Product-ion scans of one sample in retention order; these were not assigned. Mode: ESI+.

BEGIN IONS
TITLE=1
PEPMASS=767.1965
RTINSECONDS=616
115.0735 28
117.0918 21
175.1300 28
197.1157 22
206.1421 20
235.1609 23
267.8465 20
305.8707 23
424.7704 20
566.8889 23
725.8391 44
740.1627 27
740.5035 63
740.8416 28
741.1735 47
744.1732 23
763.5369 28
764.1874 51
764.5144 78
764.8384 79
765.1915 100
765.5183 49
END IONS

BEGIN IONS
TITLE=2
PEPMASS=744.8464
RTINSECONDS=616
115.0729 3
117.0912 9
302.2077 3
375.2343 4
383.2589 5
725.4941 29
725.8339 17
726.1652 11
726.4944 8
740.5073 12
740.8401 92
741.1773 100
741.2523 5
741.4343 4
741.5096 65
741.8414 28
742.1823 12
743.1688 3
744.8386 21
END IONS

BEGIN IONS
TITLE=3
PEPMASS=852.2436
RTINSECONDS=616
219.7934 9
725.8331 10
740.1635 12
740.4940 12
759.8592 10
760.5153 9
787.6324 9
793.8557 9
803.5555 17
811.4576 10
817.4009 9
819.2188 10
834.5656 9
847.9040 38
848.2462 23
848.3019 10
848.5878 42
848.8979 12
849.0358 10
849.6076 12
850.5751 28
852.2522 100
END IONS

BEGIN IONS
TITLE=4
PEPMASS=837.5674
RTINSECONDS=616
117.0907 12
173.0764 28
273.1972 8
312.2036 10
447.2778 8
504.3290 9
725.3599 8
726.5059 10
740.1758 15
778.8617 11
783.8691 8
788.8765 22
790.3664 8
833.2348 33
833.5677 47
833.9066 61
834.2328 12
834.5576 15
834.8951 11
835.5983 23
835.9093 15
837.5655 100
END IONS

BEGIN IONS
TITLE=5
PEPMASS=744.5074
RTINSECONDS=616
725.4933 3
725.8301 7
726.1604 3
726.5027 4
740.1711 6
740.5067 78
740.8430 100
741.1750 62
741.5087 22
741.8406 7
744.5043 18
END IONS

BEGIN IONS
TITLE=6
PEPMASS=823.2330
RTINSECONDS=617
157.1257 12
247.1788 9
725.4939 10
738.6943 8
741.2020 9
741.7838 10
769.8843 9
774.5270 8
775.1971 9
804.2037 16
818.5513 9
818.8875 38
819.2234 45
819.5568 43
819.8805 17
820.0811 27
820.2083 10
820.5113 10
820.8669 8
821.2363 10
821.5664 20
823.2284 100
END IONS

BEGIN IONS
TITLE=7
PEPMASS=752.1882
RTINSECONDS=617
175.1371 13
351.2249 14
402.2581 16
438.2876 17
461.3263 13
554.3667 12
576.3855 15
640.9127 15
665.4655 13
691.4544 25
725.4962 32
725.8386 77
726.1757 72
726.5038 27
726.8407 20
727.1724 19
749.0146 24
749.1586 19
749.5161 29
749.8423 31
750.1701 100
750.5018 47
END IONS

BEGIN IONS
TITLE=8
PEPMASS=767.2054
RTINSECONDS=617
81.0310 47
87.0443 51
99.0778 80
157.1240 51
186.1197 42
247.8231 44
366.2340 35
482.3187 58
496.3233 34
524.8567 35
725.5087 42
725.8589 42
726.1553 40
740.1740 36
740.5106 41
740.8355 49
763.5372 37
764.1810 88
764.5070 51
764.8480 52
765.1848 100
765.5250 60
END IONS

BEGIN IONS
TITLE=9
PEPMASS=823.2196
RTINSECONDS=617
576.5786 8
604.8679 9
725.4918 12
725.8370 8
741.5028 11
764.5037 11
769.1821 8
771.0415 8
775.1847 9
788.8650 8
789.2363 9
804.2199 10
818.8934 35
819.2264 50
819.5579 65
819.8826 12
820.2591 17
820.3177 8
821.0584 10
821.2339 15
821.5629 21
823.2209 100
END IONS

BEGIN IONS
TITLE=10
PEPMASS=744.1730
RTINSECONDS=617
725.4981 4
725.8358 4
726.1577 4
740.1728 25
740.5051 100
740.8399 98
741.1738 34
741.5079 18
741.8412 6
744.1764 9
END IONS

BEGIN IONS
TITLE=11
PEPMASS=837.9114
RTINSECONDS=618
173.0791 11
268.8248 5
325.2234 6
496.8098 5
533.8439 5
582.3909 5
615.4820 7
679.1918 5
725.8380 9
726.1823 5
759.8651 7
789.2045 11
789.5360 10
818.5128 5
820.5621 6
833.5652 17
833.8987 12
834.2163 9
834.5685 7
835.5947 12
836.2541 7
837.9032 100
END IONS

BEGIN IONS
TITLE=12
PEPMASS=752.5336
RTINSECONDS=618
87.0435 28
197.1787 28
208.1343 31
331.2124 32
351.2364 27
433.2612 24
466.2985 50
467.3129 26
496.3255 38
547.8768 23
576.8816 26
621.4306 26
679.4374 22
725.8332 100
726.1541 78
726.5142 57
727.1754 38
749.0223 24
749.4971 55
749.8391 87
750.1638 97
750.4969 50
END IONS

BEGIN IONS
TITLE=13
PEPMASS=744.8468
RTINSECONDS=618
137.1054 4
157.1156 4
305.8760 5
503.3239 4
685.4721 3
725.2028 4
725.4946 17
725.8331 26
726.1654 12
726.2595 3
726.4910 8
727.9946 4
740.5062 16
740.8398 89
740.9998 3
741.1730 100
741.5066 50
741.6511 5
741.8366 12
742.1546 6
742.5229 4
744.8447 39
END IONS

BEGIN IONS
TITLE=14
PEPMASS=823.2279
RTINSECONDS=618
590.9219 12
725.8155 9
740.8402 9
741.1758 10
769.5299 9
769.8589 11
774.2143 10
789.1984 9
803.8667 11
804.2028 9
818.5693 9
818.8828 30
819.2197 35
819.5560 22
819.8964 12
820.2600 12
820.8983 11
821.2413 16
821.5076 12
821.5485 16
821.5790 18
823.2262 100
END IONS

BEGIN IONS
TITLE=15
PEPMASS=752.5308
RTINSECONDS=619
99.0776 25
157.1010 24
186.1205 21
342.7338 24
447.2933 21
489.3235 26
492.8238 20
495.3267 20
524.3373 29
640.4298 21
725.5110 32
725.8339 100
726.1635 62
726.4983 29
726.8365 23
749.5114 68
749.8301 67
749.8790 21
750.1656 45
750.5066 63
750.6502 28
751.0111 20
END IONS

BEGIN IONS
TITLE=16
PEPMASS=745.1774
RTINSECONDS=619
188.1367 10
255.1636 8
312.2061 11
359.2233 9
387.2314 8
482.3169 10
689.3016 10
725.4961 59
725.8319 38
726.1630 39
726.4908 20
726.8240 16
740.5002 10
740.8506 14
741.1779 86
741.5101 100
741.8444 19
742.1799 15
742.5028 12
743.5089 15
743.5723 9
745.1769 76
END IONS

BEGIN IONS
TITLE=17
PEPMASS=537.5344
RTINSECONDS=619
115.9599 5
135.0015 5
175.0335 4
190.9076 6
193.0786 6
209.0762 5
255.1198 7
267.0932 4
268.8183 5
276.9966 4
281.2916 20
281.9261 6
282.2770 100
283.2801 29
286.2674 6
299.3078 7
300.3089 7
309.1804 5
404.8606 5
494.5836 5
497.0154 6
537.5292 58
END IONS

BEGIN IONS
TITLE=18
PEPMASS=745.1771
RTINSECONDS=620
175.1273 9
302.2280 8
525.3531 11
564.3760 8
583.3928 8
616.5047 9
725.5018 58
725.8296 57
726.1672 19
726.5008 11
726.8363 8
737.5071 12
741.1705 74
741.5120 58
741.8340 25
742.0247 8
742.1785 13
742.4680 8
742.5035 14
742.8531 8
743.5377 12
745.1781 100
END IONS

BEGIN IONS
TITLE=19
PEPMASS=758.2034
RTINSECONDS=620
99.0815 11
101.0952 9
235.1685 6
313.2019 6
496.8207 8
589.4843 6
705.1790 6
706.4536 8
726.1701 7
740.1710 11
740.5024 16
740.8446 9
754.8483 87
754.9588 9
755.1805 100
755.4463 8
755.5167 58
755.8453 36
756.0320 6
756.1716 7
756.5129 7
758.1928 17
END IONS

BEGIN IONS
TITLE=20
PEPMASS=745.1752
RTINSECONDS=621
115.0732 4
117.0892 4
266.8314 5
317.8889 4
409.2739 5
433.2748 4
466.2939 4
612.4243 4
725.4929 22
725.8288 20
726.1635 30
726.5028 5
726.8298 6
740.8402 13
741.1744 52
741.5112 42
741.8426 17
742.1745 7
743.1932 8
743.5178 12
745.1783 100
END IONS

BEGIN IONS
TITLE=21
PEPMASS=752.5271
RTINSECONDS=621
99.0784 29
233.1729 35
247.8317 29
305.8709 31
409.2643 26
467.3091 34
467.8069 28
489.3206 25
496.3316 30
547.3604 25
554.3785 25
725.4958 26
725.8342 57
726.1588 72
726.4999 50
735.4966 32
749.4927 44
749.8356 100
750.1702 68
750.5034 39
750.8329 56
751.0178 27
END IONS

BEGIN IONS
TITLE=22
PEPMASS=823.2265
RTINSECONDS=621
355.2367 3
402.2584 3
446.2923 3
465.9848 4
685.4467 3
759.8461 4
760.5256 3
772.5206 3
774.1810 7
774.5117 5
803.8794 3
818.5535 4
818.8939 4
819.2181 11
819.5599 14
819.6260 7
820.2197 3
820.8651 4
821.0797 4
821.5731 10
821.6661 5
823.2293 100
END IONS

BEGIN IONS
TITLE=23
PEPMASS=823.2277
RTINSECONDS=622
157.1178 4
179.1061 4
204.1152 4
726.1652 6
740.1684 6
764.5266 5
774.1980 5
774.5272 8
775.5619 4
801.3409 4
803.5439 9
804.2308 6
818.8854 8
819.2410 10
819.4963 4
819.5693 9
819.9139 4
820.0938 6
820.5775 5
821.2575 16
821.5744 9
823.2260 100
END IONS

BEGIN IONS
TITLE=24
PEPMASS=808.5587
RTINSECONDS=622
117.0936 27
157.1046 25
546.3596 28
721.7031 26
726.1605 28
749.5142 26
759.5286 39
759.8400 41
766.5333 32
774.5331 25
783.8570 27
788.8623 47
788.9138 25
789.1989 46
789.5452 38
804.2094 76
804.5641 100
804.8798 81
805.5624 51
806.1053 29
806.5119 28
806.5742 47
END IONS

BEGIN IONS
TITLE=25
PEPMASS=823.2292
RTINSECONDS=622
176.1324 3
325.2224 3
582.8978 3
725.8199 3
759.5151 3
774.1898 3
774.5451 4
774.8604 6
803.5420 3
803.8817 5
804.2474 3
818.8851 4
819.2192 5
819.5608 13
819.8875 4
820.0651 4
820.2237 3
820.5847 6
820.9029 3
821.2522 5
821.5768 9
823.2286 100
END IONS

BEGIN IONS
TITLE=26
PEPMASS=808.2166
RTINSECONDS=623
273.1685 7
481.3102 7
517.3817 6
521.8616 5
621.4337 7
706.1440 8
759.8306 10
779.6688 7
788.8599 5
789.1734 7
789.2153 9
803.5349 8
803.8779 37
804.2079 82
804.5525 48
804.8748 21
805.5611 8
805.8750 5
806.2246 7
806.3425 6
806.5620 22
808.2155 100
END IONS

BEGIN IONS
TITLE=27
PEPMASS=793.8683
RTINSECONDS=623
371.2487 13
422.0934 8
453.2186 9
561.3548 11
612.3401 9
652.7595 9
725.8112 20
740.5082 45
741.1700 9
749.8214 8
774.1912 24
774.5258 38
774.8539 26
775.5364 10
789.5355 51
789.8774 100
790.2009 82
790.5376 28
791.5507 8
791.8696 8
792.0531 9
793.8771 89
END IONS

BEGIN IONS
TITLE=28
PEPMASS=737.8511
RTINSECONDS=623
99.0818 19
117.0899 29
175.1347 22
215.1483 23
233.1766 24
247.1647 33
267.1564 19
380.2432 19
389.2469 21
467.8090 26
496.3340 21
505.3314 21
605.8867 18
734.0385 25
734.5341 17
734.8323 90
735.0328 24
735.1682 60
735.4952 100
735.8313 54
736.0372 19
736.1686 44
END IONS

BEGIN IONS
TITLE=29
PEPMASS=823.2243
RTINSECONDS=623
99.0792 4
157.1217 3
175.1316 3
458.8138 3
759.5270 3
763.5133 3
765.1746 3
765.5286 3
769.5112 3
774.1838 3
803.8740 3
818.8828 4
819.0758 3
819.2255 8
819.5795 8
819.9023 6
820.0873 6
820.5639 4
821.0573 3
821.2552 4
821.5908 8
823.2276 100
END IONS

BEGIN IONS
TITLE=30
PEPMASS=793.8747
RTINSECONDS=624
217.1006 7
387.2333 7
740.1689 12
740.5131 17
740.8582 10
741.1796 9
744.8497 9
745.1833 8
768.8463 11
770.1964 8
774.1784 8
774.2068 8
774.5380 7
774.8665 28
789.1943 11
789.5392 37
789.8721 100
790.2105 48
790.5499 15
791.0438 8
792.2245 13
793.8766 84
END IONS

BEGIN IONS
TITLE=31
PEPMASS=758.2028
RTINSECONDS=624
117.0890 29
383.2610 29
389.2553 22
402.2669 21
433.2878 23
438.7807 21
460.3026 23
563.3820 25
589.4958 21
679.4537 24
706.1417 22
737.4942 24
754.1548 35
754.5171 24
754.5665 22
754.8479 89
755.1864 100
755.5287 86
755.8533 51
756.0369 28
756.1913 30
756.5353 77
END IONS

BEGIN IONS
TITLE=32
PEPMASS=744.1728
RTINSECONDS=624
101.0586 4
170.1116 6
215.1551 4
272.1901 4
438.2857 4
563.3754 6
621.4154 5
725.5037 9
725.8408 16
726.1596 12
740.0381 5
740.1749 32
740.2631 6
740.5034 100
740.7396 4
740.8386 93
741.1761 46
741.5082 23
741.5849 4
741.8380 8
742.5267 5
744.1711 66
END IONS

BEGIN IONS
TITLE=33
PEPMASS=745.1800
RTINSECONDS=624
81.0299 2
117.0901 5
175.1339 2
325.2159 2
554.3653 2
725.4962 6
725.8322 9
726.1649 6
726.8401 2
737.5108 2
738.1932 2
740.8364 3
741.1770 8
741.5153 8
741.8362 4
742.1631 3
742.5146 3
742.8589 3
743.1821 3
743.2424 3
743.5247 2
745.1763 100
END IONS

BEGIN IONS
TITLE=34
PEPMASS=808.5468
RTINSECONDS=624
410.2780 4
505.3551 4
563.3737 5
744.8578 4
745.5133 5
755.1745 4
759.5172 11
759.8589 4
760.5623 4
774.8629 4
788.8722 9
803.1069 3
804.2134 10
804.5623 10
804.8759 5
805.2036 5
805.5540 6
806.0765 7
806.3026 4
806.5805 7
806.8956 13
808.5477 100
END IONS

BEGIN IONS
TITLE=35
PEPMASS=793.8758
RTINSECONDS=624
351.2151 10
704.2279 10
725.8353 12
726.1599 10
735.4989 11
740.5029 19
741.1799 13
774.1961 33
774.5283 24
774.8602 14
775.1981 23
789.5443 51
789.8766 81
790.2110 67
790.5323 31
791.0425 15
791.4562 9
791.5742 11
791.8823 13
792.0463 11
792.2059 13
793.8710 100
END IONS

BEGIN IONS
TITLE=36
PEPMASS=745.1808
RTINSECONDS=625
117.0884 2
157.1193 3
195.1481 2
286.8583 2
325.2166 2
438.2905 2
467.3184 3
554.3601 3
679.4605 2
725.5023 8
725.8297 8
726.1730 3
726.8291 2
737.8456 2
740.8363 2
741.1735 7
741.5076 6
741.8525 2
742.5223 2
743.1864 5
743.5204 10
745.1775 100
END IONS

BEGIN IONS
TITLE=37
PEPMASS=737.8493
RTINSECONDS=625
157.1204 35
244.1640 44
247.8288 39
273.1852 30
286.1821 27
305.8704 52
325.8867 26
389.7751 27
409.2726 25
445.2784 24
467.3069 50
524.8422 26
525.3425 28
555.3801 25
621.4326 23
734.0493 24
734.5336 55
734.8327 96
735.1678 100
735.4966 68
735.8320 71
736.1572 27
END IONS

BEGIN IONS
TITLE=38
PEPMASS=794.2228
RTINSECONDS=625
101.0584 44
175.1399 28
203.1902 21
286.8689 24
325.2243 37
345.2472 25
496.3261 23
511.8395 28
513.3485 28
740.1709 25
745.1353 21
757.6190 22
769.8616 21
774.1843 35
774.5286 52
774.8701 37
782.8550 21
789.8717 47
790.2224 100
790.5577 47
791.9084 33
792.2192 47
END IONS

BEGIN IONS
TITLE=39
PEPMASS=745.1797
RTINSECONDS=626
87.0457 1
99.0802 2
115.0744 1
157.1198 2
233.1729 1
305.8714 2
325.2184 2
554.3594 1
725.4907 6
725.8311 7
726.1633 3
726.4971 3
737.5087 2
740.8387 3
741.1742 4
741.5111 3
741.8511 2
742.5105 2
742.8555 2
743.1911 4
743.5242 6
745.1792 100
END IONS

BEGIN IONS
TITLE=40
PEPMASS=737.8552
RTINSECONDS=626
99.0817 35
157.1209 49
247.8308 38
302.2036 30
306.1967 30
331.2292 30
380.2462 58
389.2510 39
390.3483 31
467.3081 35
467.8093 42
487.3266 28
496.3232 54
670.4795 35
734.0353 34
734.5175 39
734.8381 75
735.1693 100
735.4838 46
735.5286 42
735.8358 62
736.1560 53
END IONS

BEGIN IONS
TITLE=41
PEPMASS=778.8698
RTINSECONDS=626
591.8802 3
725.5004 6
725.8224 8
726.1694 7
726.5018 4
759.5391 4
760.5154 3
774.1972 3
774.5343 21
774.8591 100
775.2015 54
775.5352 20
775.8743 11
776.0510 4
777.2056 4
778.8594 10
END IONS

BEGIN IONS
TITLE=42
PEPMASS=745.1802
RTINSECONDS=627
99.0797 2
117.0861 1
175.1329 1
195.8072 1
233.1768 2
267.1754 2
467.8061 1
505.3341 1
621.4226 2
725.4896 3
725.8275 4
726.1715 2
737.5139 2
741.1655 2
741.5052 2
741.8451 1
742.1813 1
742.8554 2
743.1902 2
743.4764 1
743.5280 6
745.1796 100
END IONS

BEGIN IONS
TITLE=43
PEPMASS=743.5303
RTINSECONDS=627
99.0794 14
117.0899 16
175.1335 9
206.1403 9
349.2591 7
429.2779 9
438.2860 12
447.3318 7
467.2986 7
563.3734 8
725.5044 10
725.8354 10
726.1677 11
739.5120 9
740.1722 97
740.2644 14
740.5026 100
740.7503 7
740.8373 54
740.9901 9
741.1835 33
741.5151 13
END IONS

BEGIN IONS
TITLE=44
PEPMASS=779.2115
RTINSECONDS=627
186.1251 8
433.2869 7
502.9571 7
659.4252 6
725.5031 15
725.8270 21
726.1630 14
726.5024 10
737.5056 6
759.5190 34
759.8571 26
760.5194 6
774.8606 29
775.1956 100
775.3379 10
775.5323 96
775.8638 36
776.0505 8
776.1918 15
777.1977 6
777.5797 7
779.2032 37
END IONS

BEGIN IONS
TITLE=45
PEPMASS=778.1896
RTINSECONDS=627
725.5009 5
725.8291 5
759.5170 5
759.8656 6
774.1956 64
774.5293 100
774.8650 85
775.1987 39
775.5321 19
775.8714 6
776.1991 3
778.1920 7
END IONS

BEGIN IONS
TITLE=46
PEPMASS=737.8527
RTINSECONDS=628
99.0808 28
157.1217 36
175.1347 47
186.1210 27
215.1454 33
244.1662 33
248.1634 33
267.1662 27
287.1895 65
325.2149 35
380.2455 30
467.3083 63
525.3512 47
554.3733 56
679.4482 33
734.0209 27
734.4899 28
734.8304 100
735.1559 70
735.4993 65
735.8428 57
736.1759 30
END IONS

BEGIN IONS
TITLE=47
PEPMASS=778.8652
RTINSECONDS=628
152.1113 3
670.7070 5
725.4984 9
725.8354 8
726.5063 5
745.5195 3
759.5240 10
759.8578 16
760.1916 10
760.5258 5
760.8511 3
774.2068 3
774.5278 28
774.8646 100
775.1946 63
775.5256 20
775.8656 3
776.1997 6
776.5366 5
778.8636 27
END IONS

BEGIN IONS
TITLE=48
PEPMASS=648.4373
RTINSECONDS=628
217.0837 8
233.1714 9
244.1694 8
257.8368 13
301.1024 9
302.7000 8
311.1922 9
427.1951 8
513.1748 8
518.3433 9
589.4238 8
598.5630 11
628.1061 9
634.6671 11
644.9323 35
644.9806 9
645.1830 63
645.4285 100
645.5065 9
645.6789 57
646.1828 12
648.4344 43
END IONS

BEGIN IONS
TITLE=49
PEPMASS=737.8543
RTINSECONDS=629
115.0734 63
175.1313 39
206.1406 49
247.8279 88
267.1762 69
302.2096 35
305.8669 39
325.2200 50
389.2592 34
409.2625 39
467.3078 63
467.8161 39
496.3252 33
505.3358 70
525.8503 33
553.3619 34
612.4126 33
734.0123 57
734.4910 41
734.8188 39
735.1635 100
735.4943 94
END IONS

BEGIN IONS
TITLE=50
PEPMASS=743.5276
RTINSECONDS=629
117.0930 19
137.1080 11
325.2167 11
363.9132 12
389.2448 14
447.2879 13
467.3109 12
621.4011 11
690.7389 9
725.4982 11
737.5005 28
737.8433 15
739.8389 11
740.0177 12
740.1675 89
740.2378 21
740.5056 100
740.8449 65
741.1741 41
741.5068 19
741.5472 19
743.5278 24
END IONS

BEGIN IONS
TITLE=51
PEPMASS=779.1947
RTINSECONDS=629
363.2495 7
553.8567 7
700.8695 8
725.4983 39
725.8271 27
726.1498 14
745.5079 9
759.5214 39
759.8456 19
760.1892 17
760.5286 12
760.8723 12
774.8690 37
775.1992 100
775.5314 51
775.8723 22
776.0283 10
776.5447 11
776.7731 10
776.8664 10
777.5402 19
779.2014 98
END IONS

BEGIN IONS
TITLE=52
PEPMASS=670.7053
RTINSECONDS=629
206.1366 38
274.1784 29
339.0181 37
342.7139 28
366.9141 30
378.2486 39
389.2485 29
423.3821 33
424.7509 32
453.8068 31
466.2799 36
539.8345 28
548.3725 28
552.3644 35
634.3725 34
656.6680 30
666.9446 36
667.4520 100
667.6703 50
667.8197 41
667.9451 58
668.1213 36
END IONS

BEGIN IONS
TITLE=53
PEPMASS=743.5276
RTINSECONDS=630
101.0957 11
305.8658 12
363.9149 11
364.2732 10
447.2997 12
506.3403 9
525.3430 11
621.4183 12
679.4596 12
725.4874 17
726.1750 13
737.5106 9
739.5038 9
740.1742 67
740.5030 100
740.7577 16
740.8401 32
740.9893 11
741.0168 13
741.1743 24
741.4780 9
743.5317 19
END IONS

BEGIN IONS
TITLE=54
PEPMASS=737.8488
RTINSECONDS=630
115.0738 25
117.0915 21
175.1306 19
228.8163 19
233.1737 19
247.8285 41
255.1548 25
306.2064 31
409.2696 38
438.2884 100
467.3089 63
467.8100 35
496.3312 45
496.8313 19
497.3243 20
505.3442 20
734.0275 28
734.5305 27
734.8381 33
735.0281 23
735.1677 38
735.4974 25
END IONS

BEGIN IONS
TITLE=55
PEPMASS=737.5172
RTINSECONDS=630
99.0794 31
175.1311 31
186.1240 100
233.1756 25
247.8256 49
248.1713 25
267.1752 40
286.8608 29
325.2162 27
363.9149 23
409.2671 39
438.2860 50
467.3099 22
496.3260 31
496.8345 23
525.3520 25
679.4619 26
734.0354 33
734.4995 27
734.8199 25
735.1689 37
735.5002 59
END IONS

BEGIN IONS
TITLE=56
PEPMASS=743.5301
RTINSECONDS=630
83.0806 19
313.2027 22
325.8862 26
380.7386 21
438.2905 21
438.7913 28
447.2897 19
582.8805 25
603.4049 23
725.8240 24
739.9890 33
740.1743 89
740.2510 36
740.2919 28
740.4994 100
740.8402 97
741.1769 24
741.5036 20
743.5238 59
END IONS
